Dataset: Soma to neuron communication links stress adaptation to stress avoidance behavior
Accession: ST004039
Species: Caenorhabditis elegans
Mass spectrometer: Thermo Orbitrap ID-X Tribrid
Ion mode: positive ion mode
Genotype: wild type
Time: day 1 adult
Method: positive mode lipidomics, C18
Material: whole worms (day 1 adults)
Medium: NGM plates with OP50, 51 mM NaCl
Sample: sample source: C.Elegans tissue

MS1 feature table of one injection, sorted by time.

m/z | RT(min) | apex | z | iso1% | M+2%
818.663 | 17.78 | 3.3e5 | - | - | -
681.687 | 17.78 | 2.8e5 | 1 | 43 | -
660.590 | 17.80 | 1.8e6 | 1 | 47 | 9
683.666 | 17.80 | 1.2e6 | 1 | 47 | -
725.713 | 17.80 | 8.0e5 | 1 | 49 | -
642.567 | 17.80 | 6.7e5 | 1 | 32 | -
696.662 | 17.80 | 4.5e5 | - | - | -
670.597 | 17.80 | 3.7e5 | 1 | 45 | -
739.728 | 17.80 | 3.3e5 | - | - | -
1278.218 | 17.80 | 2.7e5 | - | - | -
680.618 | 17.83 | 6.6e5 | 1 | 44 | -
657.542 | 17.83 | 6.5e5 | 1 | 43 | -
858.660 | 17.85 | 2.0e6 | 1 | 57 | 18
886.691 | 17.85 | 1.3e6 | 1 | 60 | 20
654.567 | 17.85 | 9.4e5 | 1 | 41 | -
886.733 | 17.85 | 6.7e5 | - | - | -
626.572 | 17.85 | 3.9e5 | 1 | 50 | -
339.289 | 17.85 | 1.8e5 | - | - | -
614.571 | 17.85 | 1.8e5 | - | - | -
815.699 | 17.88 | 2.0e6 | 1 | 56 | 14
436.342 | 17.88 | 1.8e6 | - | - | -
692.616 | 17.88 | 1.1e6 | 1 | 43 | -
715.692 | 17.88 | 8.5e5 | 1 | 48 | -
796.623 | 17.88 | 7.0e5 | 1 | 64 | -
682.598 | 17.88 | 4.8e5 | 1 | 58 | -
729.643 | 17.88 | 1.8e5 | - | - | -
680.582 | 17.90 | 1.3e6 | 1 | 44 | -
611.572 | 17.90 | 1.3e6 | 1 | 34 | -
640.624 | 17.90 | 1.1e6 | 1 | 48 | -
575.501 | 17.90 | 8.5e5 | 1 | 38 | -
744.613 | 17.90 | 8.2e5 | 1 | 49 | -
708.614 | 17.90 | 6.8e5 | 1 | 49 | -
848.729 | 17.90 | 6.4e5 | 1 | 27 | -
850.674 | 17.90 | 4.6e5 | 1 | 61 | -
810.681 | 17.90 | 3.9e5 | - | - | -
596.561 | 17.90 | 3.6e5 | - | - | -
772.644 | 17.90 | 3.4e5 | 1 | 70 | -
873.750 | 17.90 | 3.3e5 | 1 | 50 | -
654.639 | 17.90 | 3.1e5 | - | - | -
617.550 | 17.90 | 2.0e5 | 1 | 47 | -
810.598 | 17.93 | 2.1e5 | 1 | 62 | -
685.537 | 17.93 | 1.8e5 | - | - | -
782.603 | 17.93 | 1.8e5 | - | - | -
756.613 | 17.96 | 3.1e5 | - | - | -
464.285 | 17.96 | 2.9e5 | - | - | -
844.678 | 17.98 | 1.3e6 | 1 | 55 | 13
814.632 | 17.98 | 6.6e5 | 1 | 50 | -
867.692 | 17.98 | 5.7e5 | 1 | 60 | 17
818.663 | 17.98 | 5.6e5 | 1 | 45 | -
346.222 | 17.98 | 5.4e5 | - | - | -
420.259 | 17.98 | 4.4e5 | - | - | -
350.217 | 17.98 | 4.4e5 | - | - | -
390.249 | 17.98 | 4.3e5 | 1 | 23 | -
593.598 | 17.98 | 3.8e5 | - | - | -
306.191 | 17.98 | 3.5e5 | - | - | -
678.603 | 17.98 | 3.3e5 | - | - | -
679.606 | 17.98 | 2.4e5 | - | - | -
860.718 | 18.01 | 2.1e6 | 1 | 57 | 16
364.233 | 18.01 | 5.2e5 | - | - | -
406.243 | 18.01 | 5.2e5 | - | - | -
334.222 | 18.01 | 3.7e5 | - | - | -
882.699 | 18.01 | 3.5e5 | - | - | -
380.228 | 18.01 | 3.3e5 | - | - | -
302.196 | 18.01 | 2.8e5 | - | - | -
776.616 | 18.01 | 2.6e5 | 1 | 45 | -
332.207 | 18.01 | 2.6e5 | - | - | -
402.248 | 18.01 | 2.4e5 | - | - | -
294.191 | 18.01 | 1.8e5 | - | - | -
388.233 | 18.01 | 1.8e5 | - | - | -
330.227 | 18.01 | 1.8e5 | - | - | -
290.196 | 18.01 | 1.8e5 | - | - | -
636.593 | 18.03 | 3.2e5 | - | - | -
702.603 | 18.06 | 3.2e5 | - | - | -
786.639 | 18.06 | 2.7e5 | 1 | 64 | -
877.736 | 18.08 | 7.9e5 | 1 | 55 | 18
674.605 | 18.11 | 1.7e6 | 1 | 47 | -
734.629 | 18.11 | 1.1e6 | 1 | 60 | -
697.682 | 18.11 | 6.2e5 | 1 | 44 | -
666.603 | 18.11 | 5.2e5 | 1 | 47 | -
711.553 | 18.11 | 3.7e5 | 1 | 51 | -
744.613 | 18.11 | 3.6e5 | 1 | 60 | -
568.566 | 18.13 | 3.7e5 | 1 | 43 | -
756.613 | 18.16 | 1.4e6 | 1 | 53 | -
749.547 | 18.16 | 1.3e6 | 1 | 57 | -
727.566 | 18.16 | 1.1e6 | 1 | 52 | -
785.619 | 18.16 | 8.0e5 | - | - | -
645.543 | 18.16 | 4.8e5 | - | - | -
784.644 | 18.16 | 4.5e5 | - | - | -
770.608 | 18.16 | 4.3e5 | - | - | -
828.650 | 18.16 | 3.9e5 | 1 | 55 | -
814.671 | 18.16 | 3.2e5 | 1 | 66 | -
668.619 | 18.16 | 3.0e5 | 1 | 48 | -
684.650 | 18.18 | 2.1e6 | 1 | 46 | -
842.707 | 18.18 | 1.0e6 | - | - | -
770.686 | 18.18 | 9.5e5 | - | - | -
632.595 | 18.18 | 7.8e5 | - | - | -
697.718 | 18.18 | 6.6e5 | 1 | 53 | -
824.613 | 18.18 | 4.1e5 | - | - | -
711.734 | 18.18 | 2.8e5 | - | - | -
678.639 | 18.18 | 2.4e5 | - | - | -
